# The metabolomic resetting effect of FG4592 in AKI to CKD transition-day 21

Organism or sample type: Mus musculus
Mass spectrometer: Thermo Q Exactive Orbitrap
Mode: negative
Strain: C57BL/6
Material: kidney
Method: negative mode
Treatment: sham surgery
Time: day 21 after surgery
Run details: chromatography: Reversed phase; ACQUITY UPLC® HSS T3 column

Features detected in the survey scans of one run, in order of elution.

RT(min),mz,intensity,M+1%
1.52,206.103,3.4e5,-
1.52,211.082,2.8e5,-
1.52,448.831,1.9e5,-
1.52,227.077,1.7e5,-
1.52,236.015,1.3e5,-
1.55,209.066,7.6e5,-
1.55,192.087,7.0e5,-
1.55,102.055,6.5e5,-
1.55,319.103,6.4e5,-
1.55,152.047,3.4e5,-
1.55,207.050,3.3e5,-
1.55,298.052,2.6e5,-
1.55,219.051,2.2e5,-
1.55,277.074,1.6e5,-
1.55,148.042,1.2e5,-
1.57,377.067,9.1e5,-
1.57,203.019,8.3e5,-
1.57,461.029,6.0e5,-
1.57,409.015,3.8e5,-
1.57,477.003,3.7e5,-
1.57,445.055,3.5e5,-
1.57,337.095,3.1e5,-
1.57,175.024,2.0e5,-
1.57,307.151,2.0e5,-
1.57,236.939,1.9e5,-
1.57,164.956,1.7e5,-
1.57,320.901,1.6e5,-
1.57,341.028,1.6e5,-
1.57,242.089,1.4e5,-
1.60,202.108,8.6e5,-
1.60,307.085,5.8e5,-
1.60,204.087,5.8e5,-
1.60,231.063,5.1e5,-
1.60,156.077,4.8e5,-
1.60,209.054,4.3e5,-
1.60,174.101,4.0e5,-
1.60,277.141,3.4e5,-
1.60,238.023,3.0e5,-
1.60,317.147,2.3e5,-
1.60,233.060,2.2e5,-
